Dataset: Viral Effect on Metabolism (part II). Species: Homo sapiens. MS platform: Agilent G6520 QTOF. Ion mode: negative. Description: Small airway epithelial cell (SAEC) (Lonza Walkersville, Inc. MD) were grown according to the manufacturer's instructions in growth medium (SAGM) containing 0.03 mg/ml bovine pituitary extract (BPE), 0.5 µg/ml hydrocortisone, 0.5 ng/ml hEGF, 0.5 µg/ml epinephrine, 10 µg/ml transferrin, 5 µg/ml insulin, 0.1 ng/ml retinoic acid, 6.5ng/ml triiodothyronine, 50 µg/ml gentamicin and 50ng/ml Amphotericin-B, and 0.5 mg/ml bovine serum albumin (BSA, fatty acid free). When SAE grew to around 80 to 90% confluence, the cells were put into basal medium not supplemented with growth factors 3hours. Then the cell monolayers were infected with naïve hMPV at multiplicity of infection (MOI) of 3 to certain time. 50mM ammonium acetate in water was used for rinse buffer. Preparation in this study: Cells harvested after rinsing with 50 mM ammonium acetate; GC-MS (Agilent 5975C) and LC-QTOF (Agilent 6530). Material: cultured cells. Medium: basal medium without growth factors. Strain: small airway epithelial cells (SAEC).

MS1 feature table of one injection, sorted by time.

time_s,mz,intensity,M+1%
530,326.759,1.2e3,-
530,272.795,1.2e3,-
530,210.842,1.1e3,-
531,266.803,2.7e3,-
531,316.063,1.9e3,-
531,419.086,1.4e3,-
531,331.105,1.2e3,-
531,265.025,1.2e3,-
531,388.822,1.2e3,-
532,309.082,1.5e3,-
532,521.059,1.4e3,-
532,347.086,1.4e3,-
532,523.055,1.3e3,-
532,270.979,1.2e3,-
532,305.021,1.0e3,-
533,345.089,3.0e3,-
533,329.936,1.1e3,-
534,152.938,1.3e3,-
534,644.796,1.0e3,-
535,463.101,2.5e3,-
535,161.995,1.9e3,-
535,430.969,1.1e3,-
536,311.169,3.0e3,-
536,325.184,2.9e3,-
536,997.016,2.7e3,-
536,269.247,1.9e3,-
536,691.978,1.7e3,-
536,882.999,1.7e3,-
536,969.001,1.6e3,-
536,339.200,1.5e3,-
536,1031.982,1.4e3,-
536,413.107,1.3e3,-
536,590.253,1.2e3,-
536,275.052,1.2e3,-
536,255.376,1.2e3,-
536,518.190,1.2e3,-
536,419.230,1.1e3,-
536,646.794,1.0e3,-
537,530.059,1.8e3,-
537,547.212,1.8e3,35
